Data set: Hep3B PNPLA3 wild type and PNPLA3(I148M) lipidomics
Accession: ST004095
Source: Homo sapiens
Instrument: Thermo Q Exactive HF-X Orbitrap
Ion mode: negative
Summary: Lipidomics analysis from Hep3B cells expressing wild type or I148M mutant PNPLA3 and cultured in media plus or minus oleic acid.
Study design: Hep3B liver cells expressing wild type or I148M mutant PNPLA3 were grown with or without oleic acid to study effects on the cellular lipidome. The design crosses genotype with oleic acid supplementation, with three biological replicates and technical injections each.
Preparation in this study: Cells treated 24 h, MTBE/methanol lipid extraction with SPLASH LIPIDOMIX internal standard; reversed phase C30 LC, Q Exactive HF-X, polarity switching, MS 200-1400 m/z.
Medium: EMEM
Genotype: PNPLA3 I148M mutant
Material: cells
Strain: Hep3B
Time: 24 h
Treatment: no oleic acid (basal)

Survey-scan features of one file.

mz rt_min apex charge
987.4764 9.72 1.6e5 1
214.1345 9.72 1.6e5 -
1061.4803 9.72 1.3e5 -
1587.0473 9.72 1.2e5 1
573.4162 9.72 1.2e5 -
942.4909 9.72 9.0e4 -
732.4446 9.72 8.5e4 -
214.3795 9.72 8.3e4 -
302.8300 9.72 7.5e4 -
214.3852 9.72 7.3e4 -
239.0922 9.72 6.4e4 -
764.6065 9.72 5.8e4 -
495.4784 9.72 5.1e4 -
693.4713 9.74 2.6e5 1
1339.7342 9.74 2.0e5 1
1225.7422 9.74 1.8e5 1
794.5026 9.74 1.3e5 -
727.6484 9.74 1.2e5 -
857.9747 9.74 1.1e5 1
872.4669 9.74 1.1e5 -
220.8770 9.74 9.6e4 -
210.8836 9.74 9.1e4 -
744.5961 9.74 9.0e4 -
830.5950 9.74 8.7e4 -
1595.0173 9.74 8.5e4 1
681.6153 9.74 8.4e4 -
1546.0684 9.74 8.0e4 1
715.5116 9.74 7.9e4 -
842.5566 9.74 7.0e4 -
212.8812 9.74 5.8e4 -
825.5150 9.74 4.1e4 -
215.1286 9.75 6.0e4 -
804.4803 9.77 2.4e5 1
1742.0563 9.77 1.4e5 1
727.6000 9.77 1.3e5 1
344.9790 9.77 9.5e4 -
765.5764 9.77 8.9e4 1
841.6281 9.77 8.4e4 -
1614.0639 9.77 8.0e4 -
227.0921 9.77 6.9e4 -
747.6165 9.78 2.3e5 -
473.2826 9.78 2.3e5 1
214.4811 9.78 2.1e5 -
794.5559 9.78 1.8e5 -
812.5856 9.78 1.0e5 -
737.5766 9.78 9.1e4 -
1013.4925 9.80 2.0e5 1
1768.0738 9.80 1.9e5 -
860.5917 9.80 1.1e5 -
875.9282 9.80 1.1e5 -
883.0532 9.80 1.1e5 1
891.2400 9.80 1.1e5 -
829.5929 9.80 1.0e5 -
743.6339 9.80 7.0e4 -
839.6182 9.80 6.3e4 -
819.5184 9.81 2.1e5 1
221.1543 9.81 7.0e4 -
313.2384 9.81 6.6e4 -
1082.4838 9.81 6.6e4 -
220.8836 9.81 6.5e4 -
220.8893 9.81 6.2e4 -
1149.4660 9.81 5.2e4 -
297.2436 9.81 4.6e4 -
817.5054 9.81 4.0e4 -
883.4320 9.83 1.9e5 1
967.4952 9.83 7.0e4 -
1155.4825 9.83 5.8e4 1
283.1914 9.83 5.6e4 -
1019.5082 9.84 2.9e5 1
900.5763 9.84 2.9e5 1
1769.0791 9.84 1.9e5 1
1087.4953 9.84 1.3e5 1
1572.0845 9.84 1.2e5 -
232.9863 9.84 7.3e4 -
895.5355 9.84 5.9e4 -
868.5739 9.84 5.1e4 -
707.4662 9.86 7.9e4 -
922.6114 9.86 7.4e4 -
774.4873 9.86 6.6e4 -
1639.0792 9.86 4.9e4 1
280.9829 9.87 5.5e4 -
796.6378 9.87 4.5e4 -
792.6169 9.87 4.2e4 -
771.5772 9.87 4.2e4 -
212.8815 9.87 3.9e4 -
870.5865 9.89 6.0e4 -
901.5067 9.89 5.1e4 -
228.9053 9.89 4.5e4 -
269.2123 9.89 4.0e4 -
224.8801 9.89 3.8e4 -
869.5309 9.90 1.1e5 -
664.4771 9.90 8.5e4 -
822.4523 9.90 5.3e4 -
312.1720 9.90 4.8e4 -
708.4687 9.90 4.8e4 -
754.4640 9.92 1.7e5 1
872.4681 9.92 1.0e5 1
300.0964 9.92 9.9e4 -
866.4508 9.92 7.6e4 -
850.4854 9.92 7.3e4 -
756.5184 9.92 7.1e4 -
715.6115 9.92 6.9e4 -
936.5187 9.92 5.3e4 -
499.4352 9.92 4.3e4 -
718.4828 9.93 1.8e5 -
329.0326 9.93 7.7e4 -
816.4356 9.93 5.5e4 -
787.4746 9.93 4.4e4 -
645.4502 9.95 4.8e4 -
226.9656 9.95 3.6e4 -
763.5617 9.96 2.6e5 1
384.9352 9.96 6.1e4 -
264.9343 9.96 5.0e4 -
314.1124 9.96 4.5e4 -
232.9311 9.98 4.3e4 -
689.4950 9.98 3.6e4 -
780.4806 9.99 9.7e4 -
786.5362 9.99 8.2e4 -
877.5778 9.99 4.4e4 -
326.1875 9.99 4.0e4 -
676.4925 10.01 8.6e4 -
1109.6962 10.01 7.0e4 1
731.5509 10.01 6.6e4 -
229.1443 10.01 4.0e4 -
830.4964 10.02 9.9e4 -
529.3902 10.02 7.0e4 -
766.5623 10.02 5.2e4 -
271.2281 10.02 5.1e4 -
398.3720 10.02 4.0e4 -
759.5629 10.04 2.6e5 -
1297.7622 10.04 9.7e4 1
1096.4942 10.04 6.6e4 -
816.5028 10.04 6.5e4 -
876.5022 10.04 4.9e4 -
223.0281 10.04 4.6e4 -
730.5479 10.05 1.6e5 -
1090.4767 10.05 6.6e4 -
962.5256 10.05 6.1e4 -
960.5198 10.07 3.2e5 -
214.4819 10.07 1.4e5 -
1029.5116 10.07 9.2e4 -
1580.0908 10.07 6.6e4 -
206.3872 10.07 6.1e4 -
243.1600 10.07 4.3e4 -
315.2538 10.07 3.9e4 -
841.5351 10.08 1.1e5 -
1673.0823 10.08 7.2e4 -
845.5192 10.10 1.8e5 1
824.1117 10.10 1.6e5 3
825.6395 10.10 1.5e5 -
955.5064 10.10 1.1e5 -
206.1416 10.10 9.5e4 -
908.5063 10.10 8.9e4 -
206.3921 10.10 5.6e4 -
961.5236 10.11 1.8e5 -
740.5240 10.11 1.4e5 -
1022.4900 10.11 1.4e5 1
814.5170 10.11 1.3e5 -
1028.5075 10.11 1.1e5 -
824.9588 10.11 1.0e5 -
1538.0452 10.11 7.7e4 -
825.1138 10.11 7.5e4 3
297.1622 10.11 7.2e4 -
781.4839 10.11 5.5e4 -
716.6155 10.11 4.7e4 -
1848.2142 10.13 1.9e5 1
926.5917 10.13 1.3e5 -
817.6914 10.13 1.3e5 -
206.1357 10.13 9.9e4 -
1555.0764 10.13 7.3e4 -
954.5022 10.14 2.0e5 -
724.4944 10.14 9.7e4 -
619.4669 10.14 6.9e4 -
1058.6406 10.14 5.9e4 -
1630.1056 10.16 1.3e5 1
760.5692 10.16 1.3e5 -
825.0028 10.16 8.4e4 -
831.6467 10.16 8.1e4 -
703.5109 10.16 6.9e4 -
791.6153 10.16 4.9e4 -
211.0971 10.16 4.5e4 -
796.5177 10.17 2.1e5 -
795.5189 10.17 1.9e5 -
927.5957 10.17 1.0e5 -
483.4421 10.17 6.8e4 -
871.5347 10.18 2.7e5 -
986.5341 10.18 7.9e4 -
1516.0369 10.22 1.7e5 1
1542.0567 10.22 1.5e5 1
736.1317 10.22 9.6e4 -
872.4676 10.23 2.1e5 1
872.5375 10.23 1.6e5 -
1473.9874 10.23 1.5e5 -
838.5406 10.23 1.2e5 -
866.4498 10.23 1.2e5 1
481.4624 10.23 8.8e4 -
791.5467 10.24 1.0e5 -
674.4767 10.26 2.4e5 1
1500.0023 10.27 1.3e5 1
207.0883 10.27 8.8e4 -
1492.0389 10.27 6.7e4 -
1568.0733 10.29 9.0e4 -
860.5855 10.29 8.4e4 -
482.3353 10.29 8.3e4 -
294.1793 10.29 8.1e4 -
868.5317 10.30 1.8e5 -
768.6817 10.30 9.6e4 -
966.4707 10.30 7.8e4 -
219.8783 10.30 6.1e4 -
927.5229 10.32 1.8e5 -
1544.0616 10.32 9.6e4 -
960.4551 10.32 9.5e4 -
236.1051 10.32 9.4e4 -
876.4976 10.32 7.0e4 -
1526.0196 10.33 1.9e5 1
735.5817 10.33 1.9e5 -
816.6554 10.33 1.6e5 -
815.5112 10.33 1.3e5 1
329.0325 10.33 8.6e4 -
684.5029 10.33 7.9e4 -
297.1621 10.33 6.4e4 -
898.4824 10.35 2.5e5 1
892.4659 10.35 2.0e5 -
694.4817 10.35 1.9e5 1
216.8792 10.35 8.2e4 -
796.5919 10.35 7.7e4 -
686.4772 10.36 2.6e5 1
859.5824 10.36 1.4e5 -
727.6004 10.36 1.1e5 -
869.5357 10.36 9.4e4 -
708.5179 10.36 7.5e4 -
227.0921 10.36 5.4e4 -
203.0597 10.36 4.5e4 -
711.6530 10.38 2.5e5 -
815.6516 10.38 2.0e5 -
846.5296 10.38 9.3e4 -
734.4880 10.38 6.3e4 -
544.4502 10.38 6.2e4 -
951.5229 10.39 3.1e5 1
795.5881 10.39 1.5e5 -
571.4696 10.39 1.2e5 -
508.4734 10.39 1.1e5 -
791.5529 10.39 9.9e4 -
483.4415 10.39 7.7e4 -
715.6126 10.39 7.3e4 -
211.0972 10.39 6.0e4 -
792.5464 10.39 5.1e4 -
721.5861 10.41 1.9e5 1
241.9959 10.41 1.1e5 -
841.5223 10.42 3.1e5 -
844.5954 10.42 2.0e5 1
226.9781 10.42 1.9e5 -
299.9190 10.42 1.5e5 -
699.6167 10.42 1.1e5 -
823.6243 10.42 1.0e5 -
909.5067 10.42 8.9e4 -
782.5343 10.42 6.8e4 -
935.5656 10.42 5.7e4 -
906.6169 10.44 2.8e5 1
1094.6841 10.44 1.7e5 1
760.5578 10.44 1.6e5 1
271.0160 10.44 9.6e4 -
248.9528 10.44 6.2e4 -
895.5500 10.44 5.7e4 -
903.4918 10.44 5.3e4 -
860.6067 10.44 4.6e4 -
295.2277 10.44 4.4e4 -
803.5541 10.47 1.7e5 -
841.6294 10.47 6.5e4 -
795.6806 10.47 5.0e4 -
794.5557 10.48 3.0e5 1
842.5230 10.48 2.1e5 -
878.5816 10.48 9.4e4 -
728.5224 10.48 6.1e4 -
910.5101 10.48 5.8e4 -
856.5323 10.50 1.2e5 -
841.5669 10.50 6.2e4 -
313.2382 10.51 6.4e4 -
1476.0974 10.53 1.8e5 1
902.5914 10.53 1.0e5 -
1574.0986 10.54 1.8e5 1
1503.1115 10.54 1.5e5 1
939.5224 10.54 1.4e5 -
720.4967 10.54 9.6e4 -
302.8290 10.56 1.2e5 -
749.6033 10.56 1.1e5 -
748.4895 10.57 2.6e5 -
747.9286 10.59 3.1e5 1
754.5755 10.59 1.7e5 -
833.6031 10.59 1.3e5 -
1586.1061 10.59 1.1e5 1
742.6356 10.60 2.1e5 -
764.5569 10.60 1.9e5 -
737.5376 10.60 1.9e5 1
831.5281 10.62 2.0e5 -
1511.0842 10.62 1.4e5 -
862.5488 10.62 1.2e5 -
302.8326 10.62 8.8e4 -
214.4820 10.63 2.1e5 -
945.5104 10.63 1.6e5 -
727.6008 10.63 1.4e5 -
534.4887 10.65 2.7e5 1
597.4850 10.65 9.9e4 -
570.4652 10.66 8.5e4 -
1026.2540 10.67 1.8e5 -
820.5710 10.67 1.0e5 -
1553.1264 10.69 2.9e5 1
481.3323 10.69 2.3e5 -
223.0280 10.69 8.8e4 -
210.8836 10.69 8.5e4 -
795.5881 10.71 1.3e5 -
1621.1121 10.71 1.0e5 -
868.5318 10.71 9.3e4 -
952.6074 10.71 7.6e4 -
864.5769 10.71 6.6e4 -
1485.2035 10.71 6.0e4 -
815.6503 10.72 2.7e5 1
686.4776 10.72 2.1e5 1
1656.1207 10.72 1.8e5 1
986.5352 10.72 9.9e4 1
222.8779 10.72 8.7e4 -
728.6038 10.72 8.2e4 -
212.6403 10.72 6.1e4 -
702.5021 10.72 5.8e4 -
473.2826 10.73 3.2e5 -
743.5954 10.73 2.0e5 -
455.4107 10.73 2.0e5 -
831.6481 10.73 1.7e5 -
823.5492 10.73 1.6e5 -
977.7664 10.73 1.3e5 1
849.5648 10.73 1.2e5 -
761.6049 10.73 1.0e5 -
313.2385 10.73 9.4e4 -
480.3549 10.73 8.5e4 -
503.3721 10.73 8.3e4 -
271.2279 10.73 6.9e4 -
909.5509 10.73 6.6e4 -
312.1718 10.73 6.0e4 -
441.3951 10.73 5.0e4 -
806.5349 10.75 2.6e5 1
781.6309 10.75 2.3e5 -
771.5186 10.75 2.1e5 -
439.4156 10.75 2.0e5 -
264.9343 10.75 2.0e5 -
795.5190 10.75 1.9e5 -
467.4467 10.75 1.8e5 -
483.4421 10.75 1.5e5 -
453.4314 10.75 1.5e5 -
397.3684 10.75 1.4e5 -
329.2333 10.75 1.3e5 -
702.5873 10.75 1.2e5 -
232.9864 10.75 9.7e4 -
484.4452 10.75 8.3e4 -
315.2541 10.75 8.1e4 -
730.5809 10.75 8.1e4 -
285.2071 10.75 6.7e4 -
903.5975 10.75 6.2e4 -
204.0410 10.75 5.7e4 -
509.4932 10.75 5.1e4 -
732.4976 10.76 3.1e5 -
557.2284 10.76 2.5e5 -
559.2272 10.76 2.0e5 -
433.3300 10.76 1.5e5 -
242.1759 10.76 1.5e5 -
425.4000 10.76 1.5e5 -
944.5633 10.76 1.3e5 -
798.5324 10.76 1.3e5 -
339.1998 10.76 1.3e5 -
1070.6842 10.76 1.2e5 1
720.4967 10.76 1.2e5 -
1588.1979 10.76 9.9e4 -
230.9556 10.76 7.6e4 -
495.4783 10.76 7.2e4 -
699.6169 10.76 7.0e4 -
256.9550 10.76 6.9e4 -
267.0099 10.76 6.1e4 -
659.4669 10.78 3.2e5 1
475.3598 10.78 2.9e5 1
722.6169 10.78 2.9e5 1
562.2291 10.78 2.8e5 -
473.3441 10.78 2.8e5 -
887.5559 10.78 2.5e5 -
325.1841 10.78 2.3e5 1
531.3498 10.78 2.2e5 -
1556.0887 10.78 2.1e5 1
1453.0946 10.78 1.9e5 1
1027.2545 10.78 1.9e5 1
297.1530 10.78 1.7e5 -
511.3260 10.78 1.4e5 -
411.3844 10.78 1.3e5 -
737.4980 10.78 9.3e4 -
485.2728 10.78 9.2e4 -
724.4940 10.78 9.1e4 -
829.5714 10.78 7.3e4 -
265.1480 10.78 7.1e4 -
823.6225 10.78 6.7e4 -
1683.1378 10.78 6.4e4 -
561.2280 10.79 2.9e5 -
1025.2536 10.79 2.4e5 -
479.3512 10.79 2.1e5 -
